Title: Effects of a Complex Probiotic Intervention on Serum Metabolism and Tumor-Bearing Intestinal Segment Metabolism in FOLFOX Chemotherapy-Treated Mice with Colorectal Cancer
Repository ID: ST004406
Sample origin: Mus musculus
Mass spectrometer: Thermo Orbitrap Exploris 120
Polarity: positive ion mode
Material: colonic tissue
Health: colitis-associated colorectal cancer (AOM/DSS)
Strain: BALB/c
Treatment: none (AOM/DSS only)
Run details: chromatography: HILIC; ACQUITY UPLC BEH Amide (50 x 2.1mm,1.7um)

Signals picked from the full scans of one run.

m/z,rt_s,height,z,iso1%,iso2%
198.135,193,1.1e5,-,-,-
458.932,193,1.1e5,-,-,-
143.081,193,1.4e6,-,-,-
74.096,193,1.2e6,-,-,-
207.097,193,8.4e5,-,-,-
172.071,193,2.7e5,-,-,-
332.031,193,2.4e5,-,-,-
170.117,193,2.3e5,-,-,-
294.181,193,2.2e5,-,-,-
179.907,193,1.8e5,-,-,-
194.117,193,1.6e5,-,-,-
146.092,193,1.4e5,-,-,-
199.119,193,1.4e5,-,-,-
189.087,193,1.3e5,-,-,-
144.102,193,1.2e5,-,-,-
277.049,193,1.1e5,-,-,-
104.070,194,1.2e6,-,-,-
75.055,194,7.0e5,-,-,-
84.081,194,4.7e5,-,-,-
188.103,194,3.4e5,-,-,-
160.108,194,3.0e5,-,-,-
360.955,194,2.8e5,-,-,-
148.060,194,2.6e5,-,-,-
216.134,194,2.0e5,-,-,-
89.071,194,2.0e5,-,-,-
276.064,194,1.8e5,-,-,-
130.159,194,1.8e5,-,-,-
111.055,194,1.8e5,-,-,-
89.034,194,1.6e5,-,-,-
141.913,194,1.5e5,-,-,-
170.129,194,1.4e5,-,-,-
375.198,194,1.1e5,-,-,-
117.066,194,1.1e5,-,-,-
276.195,194,1.1e5,-,-,-
128.143,194,1.0e5,-,-,-
156.113,194,1.0e5,-,-,-
112.087,195,1.3e6,1,6,8
148.097,195,9.6e5,1,7,-
97.076,195,6.4e5,-,-,-
159.168,195,6.2e5,-,-,-
109.076,195,4.2e5,-,-,-
271.912,195,3.0e5,-,-,-
245.160,195,2.7e5,-,-,-
206.152,195,2.5e5,-,-,-
216.123,195,2.3e5,-,-,-
230.186,195,2.3e5,-,-,-
102.128,195,2.2e5,-,-,-
222.988,195,2.2e5,-,-,-
198.124,195,2.1e5,-,-,-
114.055,195,1.5e5,-,-,-
125.071,195,1.5e5,-,-,-
165.102,195,1.5e5,-,-,-
207.014,195,1.4e5,-,-,-
120.081,195,1.3e5,-,-,-
312.191,195,1.2e5,-,-,-
144.982,196,5.8e5,-,-,-
88.112,196,4.4e5,-,-,-
152.070,196,3.7e5,-,-,-
262.977,196,2.6e5,-,-,-
315.177,196,1.2e5,-,-,-
146.980,196,2.8e5,-,-,-
88.076,196,2.0e5,-,-,-
407.228,196,1.5e5,-,-,-
292.175,196,1.4e5,-,-,-
173.103,197,1.3e6,1,7,9
182.092,197,4.0e5,-,-,-
122.081,197,3.7e5,-,-,-
136.062,197,3.5e5,-,-,-
117.102,197,3.2e5,-,-,-
123.941,197,2.9e5,-,-,-
140.118,197,2.7e5,-,-,-
106.086,197,2.5e5,-,-,-
258.145,197,2.3e5,-,-,-
163.050,197,1.9e5,-,-,-
74.060,197,1.8e5,-,-,-
228.196,197,1.4e5,-,-,-
327.202,197,1.3e5,-,-,-
112.062,197,1.3e5,-,-,-
167.081,197,1.1e5,-,-,-
100.112,197,1.0e5,-,-,-
288.203,198,1.9e6,1,11,-
72.081,198,1.8e6,-,-,-
200.103,198,1.5e6,-,-,-
276.166,198,1.3e6,1,10,-
322.187,198,1.3e6,-,-,-
89.107,198,1.2e6,-,-,-
201.087,198,1.0e6,-,-,-
203.150,198,7.6e5,-,-,-
177.087,198,7.4e5,-,-,-
78.956,198,6.8e5,-,-,-
128.070,198,6.4e5,-,-,-
103.050,198,6.0e5,-,-,-
317.193,198,5.5e5,-,-,-
157.083,198,5.3e5,-,-,-
248.124,198,5.3e5,-,-,-
156.077,198,4.9e5,-,-,-
230.113,198,4.4e5,-,-,-
142.134,198,4.1e5,-,-,-
206.102,198,4.0e5,-,-,-
147.113,198,2.9e5,-,-,-
269.160,198,2.6e5,-,-,-
125.107,198,2.3e5,-,-,-
331.209,198,2.2e5,-,-,-
179.118,198,2.1e5,-,-,-
86.060,198,2.1e5,-,-,-
298.187,198,2.0e5,-,-,-
165.065,198,2.0e5,-,-,-
213.123,198,2.0e5,-,-,-
357.224,198,1.9e5,-,-,-
200.894,198,1.8e5,-,-,-
197.139,198,1.8e5,-,-,-
189.159,198,1.5e5,-,-,-
182.081,198,1.5e5,-,-,-
145.133,198,1.4e5,-,-,-
128.082,198,1.3e5,-,-,-
103.123,198,1.3e5,-,-,-
226.180,198,1.1e5,-,-,-
310.176,198,1.0e5,-,-,-
178.107,198,1.0e5,-,-,-
186.123,198,1.0e5,-,-,-
144.927,198,1.9e6,-,-,-
99.055,198,5.8e5,-,-,-
184.920,198,5.3e5,-,-,-
254.147,198,4.5e5,-,-,-
216.022,198,3.8e5,-,-,-
203.139,198,3.5e5,-,-,-
188.128,198,3.2e5,-,-,-
266.865,198,2.7e5,-,-,-
256.014,198,2.5e5,-,-,-
144.077,198,2.2e5,-,-,-
189.970,198,2.0e5,-,-,-
180.978,198,1.5e5,-,-,-
131.081,198,1.1e5,-,-,-
250.892,199,1.0e6,-,-,-
290.884,199,9.3e5,-,-,-
345.947,199,7.8e5,-,-,-
279.976,199,5.3e5,-,-,-
385.940,199,5.3e5,-,-,-
361.979,199,4.2e5,-,-,-
387.235,199,3.2e5,-,-,-
155.081,199,3.2e5,-,-,-
451.911,199,3.1e5,-,-,-
215.139,199,2.3e5,-,-,-
482.404,199,1.6e5,-,-,-
418.856,199,1.5e5,-,-,-
540.446,199,1.1e5,-,-,-
170.032,200,6.5e5,-,-,-
262.122,200,3.5e5,-,-,-
308.933,200,1.2e5,-,-,-
435.056,200,9.8e5,-,-,-
369.084,200,9.0e5,-,-,-
427.962,200,7.7e5,-,-,-
469.972,200,6.3e5,-,-,-
158.030,200,6.0e5,-,-,-
134.018,200,5.1e5,-,-,-
643.039,200,4.9e5,-,-,-
475.048,200,4.0e5,-,-,-
155.056,200,3.8e5,-,-,-
351.074,200,3.6e5,-,-,-
192.015,200,3.5e5,-,-,-
743.872,200,3.4e5,-,-,-
581.039,200,3.4e5,-,-,-
519.038,200,3.3e5,-,-,-
366.982,200,3.2e5,-,-,-
446.011,200,3.0e5,-,-,-
337.971,200,2.9e5,-,-,-
72.056,200,2.8e5,-,-,-
301.010,200,2.7e5,-,-,-
270.106,200,2.4e5,-,-,-
297.978,200,2.4e5,-,-,-
916.966,200,2.2e5,-,-,-
232.007,200,2.2e5,-,-,-
376.942,200,2.2e5,-,-,-
144.985,200,2.1e5,-,-,-
403.943,200,2.0e5,-,-,-
732.877,200,1.7e5,-,-,-
544.906,200,1.6e5,-,-,-
699.936,200,1.6e5,-,-,-
120.966,200,1.4e5,-,-,-
87.055,200,1.2e5,-,-,-
568.842,200,1.2e5,-,-,-
486.003,200,1.2e5,-,-,-
258.043,201,1.7e6,-,-,-
364.008,201,1.6e6,-,-,-
332.952,201,1.5e6,-,-,-
298.036,201,1.4e6,-,-,-
351.001,201,1.3e6,-,-,-
449.969,201,1.0e6,-,-,-
374.963,201,8.4e5,-,-,-
595.952,201,8.2e5,-,-,-
511.970,201,8.0e5,-,-,-
493.933,201,7.9e5,-,-,-
438.180,201,7.6e5,-,-,-
533.952,201,7.4e5,-,-,-
471.951,201,7.3e5,-,-,-
365.987,201,6.2e5,-,-,-
573.970,201,5.8e5,-,-,-
340.046,201,5.7e5,-,-,-
404.001,201,5.5e5,-,-,-
679.934,201,5.1e5,-,-,-
275.160,201,4.8e5,-,-,-
701.916,201,4.5e5,-,-,-
763.917,201,4.4e5,-,-,-
617.934,201,4.2e5,-,-,-
665.021,201,3.9e5,-,-,-
555.934,201,3.9e5,-,-,-
785.899,201,3.9e5,-,-,-
413.074,201,3.8e5,-,-,-
931.880,201,3.2e5,-,-,-
433.005,201,3.1e5,-,-,-
621.057,201,3.1e5,-,-,-
531.972,201,3.0e5,-,-,-
727.020,201,2.9e5,-,-,-
198.023,201,2.9e5,-,-,-
380.900,201,2.9e5,-,-,-
847.898,201,2.7e5,-,-,-
869.880,201,2.7e5,-,-,-
202.969,201,2.7e5,-,-,-
639.916,201,2.6e5,-,-,-
533.925,201,2.5e5,-,-,-
177.038,201,2.4e5,-,-,-
657.950,201,2.4e5,-,-,-
427.988,201,2.3e5,-,-,-
456.966,201,2.3e5,-,-,-
615.955,201,2.1e5,-,-,-
406.975,201,2.1e5,-,-,-
741.934,201,2.1e5,-,-,-
414.955,201,2.1e5,-,-,-
593.973,201,2.0e5,-,-,-
661.897,201,1.9e5,-,-,-
723.898,201,1.7e5,-,-,-
144.048,201,1.5e5,-,-,-
1015.863,201,1.4e5,-,-,-
242.962,201,1.2e5,-,-,-
340.895,201,1.0e5,-,-,-
356.913,202,1.7e6,-,-,-
318.900,202,1.0e6,-,-,-
398.923,202,9.9e5,-,-,-
210.957,202,7.1e5,-,-,-
486.840,202,3.5e5,-,-,-
305.157,202,1.4e5,-,-,-
522.924,202,1.3e5,-,-,-
217.104,202,1.3e5,-,-,-
482.906,202,1.2e5,-,-,-
380.874,202,1.5e6,-,-,-
422.885,202,1.4e6,-,-,-
424.864,202,1.2e6,-,-,-
486.864,202,1.0e6,-,-,-
438.916,202,5.5e5,-,-,-
504.888,202,4.4e5,-,-,-
198.069,202,3.4e5,-,-,-
142.086,202,2.0e5,-,-,-
402.882,203,1.3e6,-,-,-
400.903,203,7.4e5,-,-,-
526.883,203,6.3e5,-,-,-
462.878,203,4.8e5,-,-,-
247.004,203,4.4e5,-,-,-
401.898,203,4.1e5,-,-,-
524.903,203,3.8e5,-,-,-
252.928,203,3.5e5,-,-,-
506.867,203,3.0e5,-,-,-
568.867,203,2.6e5,-,-,-
530.828,203,2.5e5,-,-,-
712.870,203,2.0e5,-,-,-
632.847,204,6.5e5,1,35,-
464.882,204,5.6e5,-,-,-
356.856,204,5.4e5,-,-,-
716.829,204,5.3e5,-,-,-
508.846,204,5.2e5,-,-,-
160.133,204,4.4e5,-,-,-
546.886,204,4.3e5,-,-,-
676.811,204,4.0e5,-,-,-
484.885,204,3.8e5,-,-,-
630.868,204,3.6e5,-,-,-
884.793,204,3.5e5,1,46,-
358.892,204,2.0e5,-,-,-
496.421,204,1.9e5,-,-,-
692.867,204,1.8e5,-,-,-
446.846,204,1.0e6,-,-,-
570.847,204,9.5e5,-,-,-
548.864,204,8.1e5,1,26,-
654.829,204,6.5e5,1,36,-
480.927,204,5.2e5,-,-,-
590.849,204,3.8e5,-,-,-
652.849,204,3.6e5,-,-,-
528.849,204,3.4e5,-,-,-
208.938,204,3.1e5,-,-,-
906.774,204,3.1e5,-,-,-
296.918,204,3.0e5,-,-,-
674.831,204,2.8e5,-,-,-
800.810,204,2.8e5,-,-,-
698.794,204,2.8e5,-,-,-
544.881,204,2.7e5,-,-,-
614.810,204,2.6e5,-,-,-
822.792,204,2.5e5,-,-,-
396.849,204,2.4e5,-,-,-
334.873,204,2.3e5,-,-,-
782.774,204,2.3e5,-,-,-
738.810,204,2.3e5,-,-,-
552.811,204,2.3e5,-,-,-
571.843,204,2.2e5,-,-,-
734.853,204,2.0e5,-,-,-
694.846,204,2.0e5,-,-,-
882.814,204,2.0e5,-,-,-
426.986,204,2.0e5,-,-,-
760.793,204,2.0e5,-,-,-
564.839,204,2.0e5,-,-,-
778.828,204,1.9e5,-,-,-
440.838,204,1.8e5,-,-,-
562.930,204,1.7e5,-,-,-
608.886,204,1.7e5,-,-,-
628.889,204,1.7e5,-,-,-
502.838,204,1.6e5,-,-,-
100.113,204,1.5e5,-,-,-
414.898,204,1.4e5,-,-,-
203.139,205,1.1e6,-,-,-
462.902,205,5.2e5,-,-,-
262.981,205,4.8e5,-,-,-
592.829,205,4.0e5,-,-,-
736.831,205,2.0e5,-,-,-
968.776,205,2.0e5,-,-,-
317.924,205,1.9e5,-,-,-
520.919,205,1.8e5,-,-,-
465.878,205,1.7e5,-,-,-
798.831,205,1.4e5,-,-,-
359.888,206,5.1e5,-,-,-
425.859,206,4.9e5,-,-,-
335.926,206,4.0e5,-,-,-
295.934,206,3.6e5,-,-,-
344.984,206,2.5e5,-,-,-
438.859,206,2.3e5,-,-,-
462.820,206,1.6e5,-,-,-
527.880,206,1.5e5,-,-,-
329.007,206,4.7e5,-,-,-
332.895,206,4.2e5,-,-,-
411.010,206,3.8e5,-,-,-
260.196,206,3.6e5,-,-,-
210.133,206,2.2e5,-,-,-
403.877,206,2.0e5,-,-,-
377.937,206,2.0e5,-,-,-
372.887,206,2.0e5,-,-,-
230.124,206,1.9e5,-,-,-
348.926,206,1.8e5,-,-,-
487.861,206,1.6e5,-,-,-
516.974,206,1.5e5,-,-,-
132.057,206,1.3e5,-,-,-
308.933,206,1.2e5,-,-,-
76.076,206,1.0e5,-,-,-
187.108,207,1.4e6,-,-,-
319.895,207,1.1e6,-,-,-
144.102,207,9.2e5,-,-,-
246.156,207,3.6e5,-,-,-
132.087,207,2.8e5,-,-,-
224.128,207,1.1e5,-,-,-
129.066,208,1.1e6,-,-,-
331.931,208,4.9e5,-,-,-
227.114,208,4.2e5,-,-,-
260.171,208,3.0e5,-,-,-
265.960,208,2.8e5,-,-,-
288.202,208,2.7e5,-,-,-
347.963,208,2.7e5,-,-,-
371.924,208,2.6e5,-,-,-
234.108,208,2.6e5,-,-,-
437.895,208,2.3e5,-,-,-
413.934,208,1.5e5,-,-,-
132.093,208,1.1e5,-,-,-
186.149,208,9.8e4,-,-,-
116.082,208,1.8e6,1,4,-
132.066,208,3.8e5,-,-,-
253.923,208,3.7e5,-,-,-
307.970,208,2.0e5,-,-,-
157.097,208,1.7e5,-,-,-
120.003,208,1.6e5,-,-,-
350.937,208,1.3e5,-,-,-
202.006,208,1.3e5,-,-,-
120.096,208,1.1e5,-,-,-
182.092,208,1.1e5,-,-,-
416.908,208,1.1e5,-,-,-
310.944,208,1.0e5,-,-,-
109.076,208,1.0e5,-,-,-
99.055,209,1.7e6,-,-,-
246.119,209,5.2e5,-,-,-
127.123,209,4.4e5,-,-,-
75.055,209,3.0e5,-,-,-
104.066,209,2.4e5,-,-,-
119.118,209,2.4e5,-,-,-
335.869,209,2.2e5,-,-,-
281.149,209,1.9e5,-,-,-
173.103,209,1.9e5,-,-,-
125.082,209,1.7e5,-,-,-
76.039,209,1.6e5,-,-,-
213.931,209,1.3e5,-,-,-
100.039,209,1.2e5,-,-,-
103.068,209,1.1e5,-,-,-
244.129,210,1.7e6,1,9,-
142.134,210,1.2e6,1,8,-
102.066,210,2.7e5,-,-,-
229.962,210,2.4e5,-,-,-
190.143,210,2.2e5,-,-,-
125.107,210,2.2e5,-,-,-
